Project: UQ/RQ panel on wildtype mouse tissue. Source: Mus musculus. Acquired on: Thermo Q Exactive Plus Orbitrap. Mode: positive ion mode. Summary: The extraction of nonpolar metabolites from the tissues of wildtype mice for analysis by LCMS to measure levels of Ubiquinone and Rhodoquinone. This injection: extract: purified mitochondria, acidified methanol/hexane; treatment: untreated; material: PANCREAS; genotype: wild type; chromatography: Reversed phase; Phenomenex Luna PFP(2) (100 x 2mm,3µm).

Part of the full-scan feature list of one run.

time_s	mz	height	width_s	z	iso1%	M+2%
273	850.679	1.2e5	4	1	56	-
273	959.793	1.2e5	4	1	61	-
273	752.536	1.2e5	3	-	-	-
273	832.653	1.1e5	7	1	39	-
273	816.633	1.1e5	6	-	-	-
273	828.697	1.1e5	4	-	-	-
273	746.582	1.1e5	5	-	-	-
273	757.620	1.0e5	4	-	-	-
273	815.650	9.9e4	6	-	-	-
273	750.655	9.7e4	8	1	54	-
273	712.581	9.3e4	6	1	61	-
273	607.393	2.1e6	2	1	41	9
273	624.419	8.6e5	2	-	-	-
273	652.450	5.6e5	2	1	41	-
273	660.552	4.5e5	2	1	49	-
273	680.482	4.0e5	2	-	-	-
273	700.574	3.7e5	4	1	54	-
273	937.812	2.6e5	3	1	69	-
273	644.488	2.3e5	4	-	-	-
273	705.525	2.2e5	3	-	-	-
273	610.618	1.4e5	6	1	44	-
273	688.547	1.4e5	3	-	-	-
273	802.598	1.4e5	4	1	68	53
273	772.599	1.3e5	7	1	60	77
273	807.551	1.1e5	3	-	-	-
273	629.372	9.4e4	2	-	-	-
274	631.489	2.9e5	2	1	43	-
274	714.590	2.2e5	3	1	62	-
274	808.704	9.5e4	5	1	41	-
274	752.664	9.1e4	8	-	-	-
275	679.449	4.1e5	3	-	-	-
275	696.475	3.7e5	3	1	43	-
275	623.386	1.9e5	3	-	-	-
275	724.510	1.9e5	3	-	-	-
276	621.411	1.3e5	4	1	44	-
276	939.826	3.9e5	4	1	67	-
276	764.673	8.7e4	4	-	-	-
277	647.460	1.6e6	2	1	49	12
277	961.804	2.4e5	4	1	65	23
277	603.534	2.0e5	10	1	62	-
277	692.516	1.9e5	3	1	51	-
277	666.586	1.6e5	4	-	-	-
277	662.596	1.2e5	5	-	-	-
277	960.776	8.6e4	4	-	-	-
278	626.589	8.2e5	3	1	47	13
278	644.599	7.9e5	3	1	45	13
278	614.547	1.9e5	3	-	-	-
278	809.562	1.2e5	4	-	-	-
278	787.595	1.0e5	4	-	-	-
279	636.557	1.0e6	3	1	45	13
279	641.512	9.5e5	3	1	45	12
279	734.564	3.4e5	3	1	40	-
279	615.493	3.2e5	3	-	-	-
279	657.483	3.1e5	4	1	47	18
279	610.538	2.9e5	4	1	39	-
279	631.470	1.2e5	3	1	50	-
279	810.699	9.2e4	6	1	55	-
279	762.597	4.7e5	2	-	-	-
279	602.522	2.9e5	3	-	-	-
279	719.540	1.7e5	9	1	52	-
279	901.750	1.2e5	2	-	-	-
279	728.604	9.4e4	7	-	-	-
279	758.604	8.9e4	7	-	-	-
279	620.538	8.6e4	3	-	-	-
280	916.744	1.2e5	4	1	65	-
280	778.690	1.2e5	5	1	58	33
281	924.269	3.6e5	2	1	92	80
281	612.610	2.9e5	43	-	-	-
281	625.477	1.6e5	2	-	-	-
281	906.710	1.4e5	8	-	-	-
281	696.472	1.0e5	3	-	-	-
281	872.718	9.9e4	2	-	-	-
282	751.524	6.8e5	7	-	-	-
282	623.386	5.6e5	3	1	45	12
282	724.505	1.4e5	4	-	-	-
282	774.562	1.2e5	5	-	-	-
282	676.612	1.0e5	6	1	48	-
282	809.343	9.0e4	5	-	-	-
283	732.940	2.4e5	3	-	-	-
283	663.454	1.4e8	4	1	46	12
283	680.479	4.2e7	4	1	47	12
283	708.510	1.3e7	6	1	49	13
283	736.541	6.7e6	5	1	52	13
283	685.434	5.8e6	4	1	43	10
283	607.391	4.8e6	3	1	41	10
283	701.408	3.8e6	3	1	50	18
283	726.460	1.0e6	3	1	48	15
283	663.220	9.2e5	4	1	49	-
283	663.688	9.1e5	3	1	47	-
283	792.601	7.7e5	4	1	54	14
283	762.564	7.6e5	5	1	52	38
283	663.756	3.1e5	3	1	46	-
283	663.153	2.9e5	4	1	57	-
283	807.405	2.8e5	4	1	64	-
283	975.766	2.8e5	5	1	60	-
283	680.724	2.4e5	5	1	56	-
283	680.234	2.3e5	3	1	59	-
283	734.548	2.2e5	4	-	-	-
283	806.402	2.2e5	3	-	-	-
283	797.377	2.0e5	4	-	-	-
283	733.941	2.0e5	2	-	-	-
283	798.373	1.8e5	4	1	55	37
283	810.578	1.6e5	11	-	-	-
283	663.088	1.5e5	4	1	58	-
283	663.822	1.5e5	3	3	106	-
283	721.503	1.3e5	7	-	-	-
283	796.377	1.3e5	4	-	-	-
283	664.021	1.3e5	3	1	35	-
283	706.499	1.1e5	5	-	-	-
283	819.589	9.8e4	7	-	-	-
283	776.557	9.7e4	8	-	-	-
283	681.287	9.4e4	4	-	-	-
283	633.416	9.1e4	3	-	-	-
283	780.561	8.9e4	5	-	-	-
283	849.602	8.8e4	2	-	-	-
283	806.573	8.8e4	7	-	-	-
283	920.722	8.5e4	6	-	-	-
284	836.567	4.4e5	5	1	66	22
284	641.367	2.7e5	128	-	-	-
284	729.418	2.6e5	15	1	35	-
284	614.625	2.0e5	9	1	40	-
284	773.441	1.6e5	18	1	30	-
284	613.610	1.5e5	3	-	-	-
284	892.691	1.3e5	7	1	83	-
285	750.521	1.3e6	7	-	-	-
285	752.527	3.2e5	7	-	-	-
285	722.515	3.1e5	7	1	54	30
285	775.557	1.0e5	6	-	-	-
285	817.467	9.9e4	17	1	40	-
285	731.490	6.9e5	7	1	48	-
285	833.596	2.0e5	5	1	52	-
285	814.639	1.2e5	12	1	65	-
285	861.628	1.1e5	7	1	68	46
286	936.770	9.3e4	4	-	-	-
286	756.645	1.0e5	3	1	64	-
287	690.628	1.5e5	5	1	51	-
288	643.521	3.4e5	4	1	43	-
288	638.571	3.1e5	3	1	41	-
288	604.524	1.8e5	4	1	34	-
288	628.603	1.1e7	2	1	47	11
288	646.613	1.0e7	2	1	46	12
288	668.595	2.6e6	3	1	48	11
288	788.615	1.2e6	4	1	51	-
288	760.583	5.5e5	4	1	64	-
288	762.595	5.1e5	2	1	45	-
288	610.595	4.1e5	3	1	47	-
288	734.566	2.9e5	2	1	42	-
288	666.639	2.0e5	4	1	45	-
288	900.746	1.7e5	4	1	69	23
288	617.501	1.6e5	2	1	39	-
288	684.574	1.3e5	4	-	-	-
288	782.560	1.2e5	13	-	-	-
288	748.682	1.2e5	4	1	46	-
288	739.501	1.1e5	4	-	-	-
288	659.499	1.0e5	4	1	64	-
288	740.504	9.4e4	4	-	-	-
288	836.546	9.0e4	3	-	-	-
288	817.462	8.8e4	27	-	-	-
289	602.588	1.4e6	4	-	-	-
289	616.564	3.7e5	3	-	-	-
289	672.629	1.3e5	6	-	-	-
289	654.621	1.0e5	4	-	-	-
289	615.582	9.2e4	10	-	-	-
289	620.599	1.2e6	5	1	45	11
289	603.599	5.1e5	4	1	17	-
289	642.585	2.4e5	5	-	-	-
289	678.480	9.6e4	260	-	-	-
291	699.555	1.0e5	2	1	50	-
291	627.488	9.3e4	2	-	-	-
291	628.499	8.5e4	7	1	35	-
292	704.642	1.3e5	4	1	56	28
292	613.616	1.0e5	9	-	-	-
296	660.616	1.9e5	5	1	48	17
297	998.289	2.9e5	4	1	73	-
298	634.615	3.5e5	6	1	46	23
298	616.602	2.6e5	5	1	46	12
298	608.600	2.4e5	6	1	61	-
298	685.392	1.8e5	28	-	-	-
299	610.627	8.2e5	15	1	41	-
299	603.521	3.1e5	15	1	42	15
299	620.438	1.2e5	295	-	-	-
299	750.404	1.3e5	4	1	46	50
301	610.185	5.1e6	4	1	60	44
301	631.113	1.1e5	4	1	54	48
302	670.611	1.1e6	6	1	47	12
302	616.589	1.8e5	5	1	45	-
302	727.574	1.2e5	3	-	-	-
302	741.524	1.2e5	6	-	-	-
302	742.524	1.1e5	7	1	63	-
302	728.573	1.0e5	4	1	32	-
303	648.630	5.6e6	6	1	46	11
303	630.619	3.8e6	6	1	47	12
303	740.523	8.9e4	6	-	-	-
304	612.610	3.6e5	53	1	43	-
304	674.640	2.2e5	4	1	54	16
304	792.678	1.2e5	4	1	53	-
304	656.635	8.8e4	4	1	49	13
304	828.651	1.2e5	5	1	68	-
304	652.638	1.1e5	18	-	-	-
304	766.660	1.0e5	5	1	61	28
304	797.640	1.0e5	8	1	55	-
306	622.614	1.3e6	6	1	44	12
306	604.605	1.0e6	6	1	44	11
306	644.598	1.6e5	6	1	48	-
307	796.654	1.1e5	4	-	-	-
309	698.561	9.9e4	3	-	-	-
314	662.647	1.1e5	9	-	-	-
315	636.631	5.7e5	6	1	49	-
316	618.619	4.1e5	6	1	44	12
320	638.657	3.7e5	13	1	40	-
320	666.695	9.1e4	11	1	46	-
322	615.579	1.3e6	12	1	44	10
322	658.646	9.5e4	7	1	48	-
323	676.661	1.6e5	7	1	47	22
323	631.540	9.9e4	11	-	-	-
323	684.204	2.6e6	5	1	66	53
325	794.618	4.1e5	4	1	48	-
325	793.613	4.0e5	4	-	-	-
325	726.594	8.8e4	4	1	54	22
326	650.645	3.4e6	6	1	48	12
326	632.635	2.3e6	6	1	47	12
326	672.627	4.1e5	7	1	47	13
326	628.376	2.9e5	5	1	42	8
327	614.624	2.4e5	40	-	-	-
329	699.596	5.5e5	6	1	46	18
330	721.580	1.9e5	5	1	30	-
330	893.727	8.5e4	9	1	52	-
330	892.733	8.5e4	12	-	-	-
333	918.754	1.5e5	6	1	72	-
333	944.769	1.5e5	4	1	68	36
338	812.656	6.3e5	7	1	63	22
338	795.629	5.1e5	6	1	57	18
338	817.609	3.3e5	5	1	62	21
338	833.583	1.7e5	6	1	69	40
341	664.654	9.5e4	9	1	52	21
341	894.754	1.8e5	18	1	72	-
341	868.739	1.0e5	10	1	71	-
342	808.603	1.3e5	6	1	69	-
349	685.390	1.8e5	145	-	-	-
355	946.786	2.7e5	5	1	67	37
355	920.772	3.1e5	10	1	69	-
355	925.727	9.0e4	10	1	71	38
358	861.678	1.0e5	6	-	-	-
360	844.741	1.9e5	8	1	58	23
360	862.681	1.2e5	6	1	49	-
360	870.754	4.2e5	10	1	68	24
360	875.708	1.6e5	9	1	62	21
360	891.676	1.1e5	9	-	-	-
362	896.770	5.6e5	8	1	61	28
362	901.726	2.1e5	8	1	59	20
362	917.696	1.4e5	7	1	67	34
364	758.223	1.9e6	7	1	74	61
368	808.664	2.5e5	6	1	67	-
377	863.696	1.8e5	7	1	73	28
377	885.669	1.2e5	6	1	66	25
378	880.721	3.3e5	7	1	66	22
382	922.789	1.6e5	6	1	68	-
382	948.802	1.0e5	6	1	74	-
387	919.713	2.3e5	8	1	69	32
388	898.786	5.5e5	9	1	66	27
388	903.740	3.6e5	7	1	62	19
390	872.772	5.2e5	10	1	63	25
390	877.726	3.4e5	8	1	60	-
390	893.699	2.4e5	9	1	66	30
390	846.756	2.1e5	10	1	60	22
390	851.711	1.3e5	8	1	57	23
390	867.682	1.0e5	9	1	54	29
394	612.607	1.7e5	8	1	42	-
401	666.612	1.0e5	28	1	44	-
401	924.805	9.8e4	10	1	62	-
403	640.589	3.9e5	23	1	45	-
406	610.574	1.9e5	31	-	-	-
410	668.620	5.3e5	38	-	-	-
413	612.610	2.2e5	76	1	46	-
417	900.803	4.4e5	9	1	62	-
418	921.730	2.4e5	7	1	62	-
419	905.757	3.9e5	7	1	64	21
420	895.715	2.6e5	9	-	-	-
421	879.751	4.0e5	7	1	58	18
421	874.787	4.2e5	10	1	62	24
422	896.719	1.5e5	9	1	48	-
423	832.241	1.1e6	9	1	80	69
424	869.698	1.2e5	10	1	59	28
424	848.772	2.3e5	9	1	60	26
424	853.727	2.1e5	9	1	57	20
428	638.607	3.6e5	34	-	-	-
429	664.625	1.0e5	34	-	-	-
430	639.610	1.5e5	36	-	-	-
431	669.623	2.5e5	39	-	-	-
434	696.651	5.0e5	18	1	49	14
440	879.632	1.2e5	19	1	69	-
443	666.640	3.1e5	23	1	46	-
454	902.820	2.0e5	11	1	69	-
456	907.776	1.6e5	10	1	66	23
456	923.751	1.2e5	11	1	60	30
458	897.731	1.7e5	10	-	-	-
459	876.803	2.2e5	9	1	61	27
459	881.760	1.9e5	9	1	68	20
460	898.739	1.0e5	9	1	46	25
463	871.717	1.1e5	10	1	59	26
464	850.788	1.4e5	10	1	61	20
465	855.743	1.3e5	9	1	61	21
501	908.260	3.2e5	14	-	-	-
503	906.260	4.1e5	13	1	87	-
503	909.260	1.8e5	13	1	55	-
512	615.586	8.6e4	11	-	-	-
519	668.621	1.3e5	60	-	-	-
520	696.650	1.2e5	21	1	48	-
521	615.586	8.7e4	2	-	-	-
532	615.573	1.0e5	17	-	-	-
565	615.573	1.1e5	28	-	-	-
582	615.574	1.3e5	15	-	-	-
582	608.386	2.9e5	1	1	34	-
582	652.413	1.8e5	1	1	39	8
582	696.438	1.2e5	1	1	36	-
582	613.341	1.1e5	1	1	31	-
582	752.561	2.8e5	4	-	-	-
582	812.629	2.3e5	2	1	32	-
582	796.584	1.7e5	4	1	46	-
582	776.559	1.4e5	4	1	54	-
582	834.620	1.2e5	3	1	52	-
582	838.633	1.1e5	1	1	56	-
582	884.499	9.0e4	2	-	-	-
582	817.077	8.5e4	3	1	64	-
583	770.570	5.0e5	5	1	50	-
583	768.556	3.2e5	6	1	47	-
583	814.656	2.3e5	7	1	45	-
583	816.670	1.3e5	6	-	-	-
583	785.608	1.2e5	3	-	-	-
583	929.554	1.1e5	1	1	67	-
583	702.541	1.1e5	7	1	45	34
583	794.564	9.2e4	6	-	-	-
583	772.597	9.0e4	1	-	-	-
583	803.063	9.0e4	3	2	84	-
583	878.512	8.9e4	2	-	-	-
583	744.556	4.3e5	7	1	48	-
583	891.537	3.5e5	3	1	59	-
583	764.610	2.2e5	1	-	-	-
583	926.758	2.2e5	7	1	62	-
583	863.503	1.9e5	5	-	-	-
583	728.559	1.3e5	6	1	48	-
583	778.569	1.0e5	4	1	51	-
583	910.525	8.8e4	4	1	72	-
583	730.573	1.9e5	6	-	-	-
583	890.521	1.5e5	2	-	-	-
583	753.566	1.4e5	3	1	53	-
583	947.564	4.5e5	3	1	71	39
583	963.570	1.1e5	3	-	-	-
583	902.749	1.0e5	8	-	-	-
583	946.568	2.6e5	3	-	-	-
584	812.616	1.7e5	1	-	-	-
584	780.572	1.4e5	4	-	-	-
584	877.511	9.0e4	2	-	-	-
584	775.609	1.3e5	13	-	-	-
584	920.515	1.2e5	2	1	70	-
584	885.494	1.1e5	3	1	74	-
584	852.509	8.9e4	3	2	67	-
584	900.742	5.9e5	7	1	60	-
584	758.607	5.7e5	3	1	49	-
584	764.612	2.7e5	16	-	-	-
584	882.505	1.9e5	6	1	82	72
584	869.001	1.3e5	3	-	-	-
584	846.474	1.1e5	4	-	-	-
584	862.503	1.1e5	4	-	-	-
584	871.487	1.0e5	2	-	-	-
584	919.487	1.0e5	3	2	73	-
584	731.587	9.2e4	13	-	-	-
584	893.461	1.1e6	4	1	68	29
584	944.478	2.6e5	6	1	72	-
584	869.490	2.3e5	2	2	88	-
584	864.500	2.0e5	5	2	101	-
584	855.487	1.8e5	5	2	73	-
584	893.961	1.8e5	2	1	51	-
584	943.486	1.7e5	15	-	-	-
584	856.484	1.7e5	4	2	57	-
584	931.455	1.7e5	8	1	72	50
584	847.474	1.5e5	3	1	79	51
584	868.485	1.4e5	3	-	-	-
584	841.035	1.3e5	4	-	-	-
584	853.483	1.3e5	7	-	-	-
584	892.967	1.2e5	2	-	-	-
584	842.026	9.9e4	3	-	-	-
584	765.527	9.6e4	3	-	-	-
584	908.515	9.1e4	3	-	-	-
584	876.494	8.9e4	3	-	-	-
585	892.461	5.4e5	6	-	-	-
585	870.486	1.7e5	2	2	54	-
585	854.478	1.2e5	3	2	76	-
585	627.204	1.1e5	4	1	61	-
585	765.506	9.7e4	3	-	-	-
585	626.205	8.9e4	4	-	-	-
585	790.636	7.8e5	3	-	-	-
586	834.599	1.1e5	5	-	-	-
586	790.613	7.7e5	2	-	-	-
586	806.569	3.8e5	11	-	-	-
586	791.571	2.4e5	2	-	-	-
586	610.335	1.2e5	7	1	43	16
587	807.572	2.0e5	11	-	-	-
587	875.491	1.4e5	14	1	62	-
587	946.538	8.8e4	1	-	-	-
